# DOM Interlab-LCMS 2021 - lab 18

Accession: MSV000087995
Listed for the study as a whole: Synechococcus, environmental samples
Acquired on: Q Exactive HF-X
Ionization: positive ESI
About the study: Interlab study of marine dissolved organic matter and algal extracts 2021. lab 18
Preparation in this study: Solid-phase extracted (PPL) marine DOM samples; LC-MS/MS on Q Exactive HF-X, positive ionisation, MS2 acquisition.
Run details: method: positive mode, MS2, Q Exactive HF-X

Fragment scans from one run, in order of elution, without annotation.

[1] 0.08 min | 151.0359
149.0597	3
149.0235	100
129.0199	2
128.0195	20
122.0320	2
122.0195	2
121.0287	13
111.9687	2
110.0091	4
107.0860	3
105.0037	3
100.0248	6
89.0603	2

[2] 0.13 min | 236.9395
236.9386	6
235.1693	17
235.1325	3
231.9334	3
213.9229	37
212.9645	2
201.9230	4
195.9121	3
185.9280	3
183.9123	12
179.1071	4
169.9331	3
160.0687	7
159.0653	100
117.0549	3
90.9772	9
57.0343	6
55.9351	6

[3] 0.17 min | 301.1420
301.1411	100
299.1104	3
294.8845	2
284.8929	2
283.1329	2
278.8724	10
276.8965	3
276.8753	3
274.9022	2
261.8943	2
260.8894	2
259.8940	2
256.8849	2
255.8817	2
254.8884	2
253.8804	6
251.8858	3
248.8806	3
241.1225	2
238.8786	4
237.9077	2
236.9195	2
236.8783	6
235.8699	6
233.8751	2
224.8983	8
220.8842	2
215.9016	2
208.8836	5
206.8879	15
197.8909	8
188.8768	2
159.0649	2
95.0861	2
90.9773	2
84.9602	2

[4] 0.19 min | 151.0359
149.0597	3
149.0235	100
148.9773	3
130.9666	3
129.0200	2
128.0195	20
122.0320	2
122.0196	2
121.0287	13
110.0091	3
107.0860	3
105.0037	2
100.0248	6
89.0603	2

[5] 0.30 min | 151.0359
149.0596	3
149.0234	100
148.9772	3
130.9665	3
129.0199	2
128.0194	20
122.0319	2
122.0195	2
121.0286	13
110.0090	4
107.0859	2
105.0037	3
100.0248	6
89.0602	2

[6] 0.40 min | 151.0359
149.0596	3
149.0234	100
148.9772	3
130.9665	3
129.0199	2
128.0194	20
122.0320	2
122.0194	2
121.0287	13
110.0090	4
107.0859	2
105.0037	3
100.0248	6
89.0602	2

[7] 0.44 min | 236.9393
236.9384	8
235.1693	15
235.0957	3
231.9333	3
213.9227	42
209.9901	3
203.9385	3
201.9227	4
195.9123	3
185.9276	2
183.9121	13
179.1068	3
169.9329	2
160.0685	8
159.0652	100
117.0548	3
90.9771	7
57.0706	3
57.0342	6
55.9351	6

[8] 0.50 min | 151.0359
149.0597	3
149.0234	100
148.9773	2
130.9666	3
129.0200	2
128.0195	21
122.0320	2
122.0195	2
121.0287	13
110.0090	4
107.0859	2
105.0037	3
100.0248	6
89.0603	2

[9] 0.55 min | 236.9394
236.9385	7
235.1693	19
235.1325	2
231.9333	3
214.9232	2
213.9229	39
203.9383	2
201.9229	5
195.9127	4
193.9303	2
191.1068	2
185.9280	3
183.9123	16
179.1066	3
177.0913	2
169.9329	3
160.0687	8
159.0652	100
121.1014	2
117.0548	3
99.0445	2
90.9772	9
84.9602	2
57.0342	7
55.9352	6

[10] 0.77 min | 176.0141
176.0135	11
159.0062	3
158.0029	68
149.0235	6
148.0185	4
135.9455	2
134.0030	2
130.0080	4
128.9509	4
125.0027	68
106.9923	100
97.0081	10
78.9977	12

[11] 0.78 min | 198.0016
198.0010	38
179.9904	15
176.0136	13
175.9844	2
174.9851	59
158.9614	3
158.0029	100
156.9745	26
128.9510	5
125.0027	41
116.9765	2
106.9924	79
97.0081	3
78.9977	8

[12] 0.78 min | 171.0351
149.0027	2
148.9771	5
148.0186	47
146.9614	3
139.0182	2
131.0114	3
130.9666	9
130.0081	100
128.9510	16
128.0195	6
121.0079	4
120.0239	16
110.0091	3
102.0135	7
97.0081	23
89.9404	3
89.0716	2
78.9977	17

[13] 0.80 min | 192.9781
192.9776	100
190.9890	5
174.9758	1
174.9670	5
173.9792	2
172.9784	2
151.0354	3
146.0300	3
132.9028	2
130.0170	8
129.0200	7
128.0195	62
112.0066	5
111.0096	5
110.0091	40
107.9602	1
100.0249	4
86.9932	2
82.0144	7
68.9828	3

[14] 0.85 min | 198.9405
196.9616	3
190.9887	5
188.9559	3
180.9599	4
179.9908	2
176.0136	18
174.9848	7
172.9781	3
162.9498	2
159.0153	2
159.0064	5
158.9614	5
158.0029	100
157.0349	3
156.9743	3
135.9455	3
134.9991	3
130.0169	6
129.0199	5
128.9509	12
128.0194	25
125.0027	51
112.0067	3
111.0094	2
110.0090	14
106.9923	81
100.0248	2
97.0081	6
84.9603	29
82.0143	3
78.9976	9
74.0971	2

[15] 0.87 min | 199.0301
197.1328	2
179.9814	3
176.0136	23
174.9852	4
159.0065	4
158.9614	7
158.0029	100
154.1341	3
146.9613	4
135.9453	5
130.0169	3
129.1024	38
129.0202	2
128.9510	15
128.0195	7
125.0027	66
110.0842	5
110.0091	3
106.9924	74
97.0080	5
96.0686	2
95.0609	2
90.9772	28
88.9689	2
85.0765	2
84.9603	7
78.9977	7
74.0970	3
72.0815	15
69.0706	2

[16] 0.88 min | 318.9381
317.1683	2
317.1325	75
317.1002	3
303.1555	9
302.1718	4
301.1403	6
300.1539	3
299.1212	11
281.1110	3
250.9354	44
250.8788	3
246.0732	3
211.1770	4
211.1656	3
206.9543	3
205.9581	3
204.9570	37
197.0897	16
197.0426	2
196.9616	6
184.8889	4
182.8918	22
180.8946	10
179.0793	5
164.9209	14
149.1830	2
139.0867	36
137.0212	3
136.0374	3
125.0712	3
103.0548	3
98.0605	7
90.9772	100
88.0766	2
84.0813	3

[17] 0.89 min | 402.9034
401.2755	34
401.1930	3
401.1564	7
401.1211	4
401.0666	3
385.0156	5
364.0355	3
363.0332	100
335.9729	4
335.9164	4
334.9148	20
315.1156	4
313.1757	10
288.9216	11
282.9464	2
270.9859	2
267.0451	9
266.9273	5
259.1290	8
244.1179	3
232.9469	10
226.9515	7
220.9347	21
204.9572	4
200.9521	4
164.9205	10
158.9642	11
148.9257	13
128.9536	2
126.1279	3
104.9926	3
90.9772	69
82.9455	8
80.9485	6
64.9780	3
62.9825	3

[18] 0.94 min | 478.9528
365.1057	5
364.8101	2
364.0365	8
363.0332	100
306.8513	15
270.9860	3
224.8759	3
222.8792	4
164.9207	27
82.9455	3
80.9485	7

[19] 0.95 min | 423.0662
421.1322	4
366.1086	10
365.1053	100
365.0316	8
364.0364	19
363.0332	54
306.8510	19
305.0849	4
304.9885	2
303.0117	4
273.0579	2
267.0450	2
244.0791	7
204.0866	3
203.0527	4
201.1236	3
164.9297	3
164.9206	19
138.0550	2
126.0552	3
82.9455	4
80.9484	10

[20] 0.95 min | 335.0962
335.0948	73
333.1292	100
303.1191	3
300.0950	4
277.0895	8
274.1160	5
265.0817	2
256.1048	2
255.0976	4
230.1263	7
212.1155	2
197.0923	2
191.0011	3
186.1001	6
164.9206	2
93.0552	9
75.0448	3
57.0342	3

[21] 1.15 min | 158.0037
158.0029	6
156.1021	2
135.9455	4
133.0075	2
128.9509	8
125.0027	61
115.9645	5
114.0553	4
113.9640	11
106.9923	100
99.0445	2
97.0289	2
97.0081	12
85.0290	2
79.0218	3
78.9977	17
72.9378	3
57.0342	6
55.9351	3

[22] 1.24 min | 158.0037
158.0030	6
146.9615	3
141.9587	4
135.9455	12
128.9510	23
125.0028	58
117.9350	2
115.9645	4
114.9717	2
114.0552	2
113.9640	23
111.9686	4
107.9509	3
106.9924	100
97.9693	5
97.0082	11
90.9482	3
88.9690	3
79.0219	4
78.9977	15
72.9378	5
57.0342	7
56.9430	2
55.9352	8

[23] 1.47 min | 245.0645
245.0634	53
243.1346	4
243.0859	2
227.1022	3
186.0762	3
185.0910	2
168.0657	4
156.0654	3
146.0813	4
144.0657	3
138.0551	7
128.0709	3
126.0552	5
116.0708	2
111.0444	2
110.0604	2
98.0606	3
84.0813	2
84.0450	4
83.0498	2
73.0849	4
72.0815	100
70.0658	5
69.0342	2

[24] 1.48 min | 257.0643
257.0631	100
255.1713	2
255.1346	6
255.1188	2
255.0988	2
255.0832	2
240.1230	3
240.0871	2
239.1031	2
238.1068	2
234.9511	2
196.0966	2
177.0650	2
171.0229	3
168.0656	2
152.0707	2
146.0813	3
140.9595	2
140.0708	2
138.0551	2
128.0709	2
126.0552	2
125.0599	2
111.0444	4
110.0604	3
98.0604	2
97.0288	3
95.0497	2
87.0446	2
86.0606	2
85.0290	2
84.0814	2
84.0451	3
83.0497	3
82.0658	2
70.0658	4

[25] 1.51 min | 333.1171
333.1155	100
331.1700	2
331.1506	1
331.1325	2
331.1014	3
317.1345	2
317.1132	2
315.1533	3
301.1395	1
301.0896	2
289.1187	1
273.0938	1
231.0842	1
188.0919	1
187.0576	2
182.0816	1
180.0655	1
173.0788	2
168.0660	1
152.0708	2
139.0392	1
138.0553	2
128.0708	2
126.0553	2
125.0600	1
124.0760	1
111.0444	2
110.0606	2
102.0555	1
98.0605	2
86.0607	1
85.0290	1
84.0450	2
83.0497	2
70.0658	1
60.0451	1

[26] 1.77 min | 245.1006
245.1003	100
243.1903	4
243.1500	8
243.1350	9
243.1040	5
243.0848	9
228.0871	3
227.1022	3
226.1079	4
214.0712	4
200.0489	7
186.0764	4
185.0928	4
168.0658	4
156.0656	5
154.0864	3
152.0708	4
149.9612	4
142.0864	5
140.0708	3
138.1029	3
138.0551	4
128.0708	7
127.0392	3
126.0552	7
124.0760	3
111.0444	4
110.0605	7
100.0762	3
99.0445	4
98.0605	3
97.0289	3
84.0450	4
83.0497	3
72.0815	3
68.0502	3

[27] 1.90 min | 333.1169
333.1155	100
331.1706	3
331.1477	3
331.1327	3
331.1019	2
317.1133	2
315.1557	2
315.0999	1
302.1235	1
301.1394	2
289.1180	2
201.0736	1
194.0812	2
187.0581	2
180.0657	1
168.0650	2
160.0968	2
152.0705	2
151.0868	1
140.0707	1
138.0551	3
135.0442	2
134.0603	2
130.0863	1
129.0549	1
128.0708	2
126.0552	2
112.0760	1
111.0444	3
110.0605	2
98.0604	2
95.0497	1
85.0290	1
84.0813	1
84.0450	2
83.0498	3

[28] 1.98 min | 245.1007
245.1009	100
243.1695	7
243.1493	9
243.1346	10
243.1145	5
243.0848	16
229.0974	6
228.1233	8
226.1077	6
215.1026	4
201.1240	5
186.0762	6
185.0916	8
170.0811	6
168.0656	5
156.0656	9
152.0707	5
146.0814	6
144.0657	7
139.0389	5
138.0551	6
130.0864	7
128.0709	5
126.0552	12
125.0600	4
114.0553	5
111.0444	8
110.0605	8
102.0554	5
98.0605	5
95.0497	6
85.0290	5
84.0450	6
83.0497	7
72.0814	6
70.0658	5

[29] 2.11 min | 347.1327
347.1304	100
345.1814	3
345.1454	5
345.1167	4
331.1281	3
331.0933	2
329.1180	2
315.1036	2
303.1339	1
303.0987	2
301.1179	2
285.0939	2
284.1854	2
245.0993	1
201.0735	2
194.0812	2
192.0654	1
187.0583	2
180.0656	1
169.0974	1
168.0656	2
166.0861	1
144.0655	1
142.0865	2
138.0550	2
128.0707	2
126.0552	3
111.0445	2
110.0605	3
102.0553	1
99.0445	2
98.0606	2
86.0969	1
84.0450	2
83.0497	2
70.0659	2

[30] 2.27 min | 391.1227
391.1208	100
389.1348	2
389.0997	2
375.1196	4
374.1342	4
373.1386	2
373.1057	3
372.1540	2
372.1199	2
359.0947	2
347.1246	3
346.1388	2
345.1077	2
337.0922	2
329.1127	2
229.0863	2
201.0735	2
194.0813	2
170.0814	3
168.0657	2
165.0549	1
164.0704	2
152.0708	2
149.0234	3
144.0659	1
138.0551	5
136.0759	2
128.0710	2
126.0552	4
111.0445	2
110.0603	3
86.0606	1
84.0814	2
84.0451	2
83.0499	1
70.0659	2
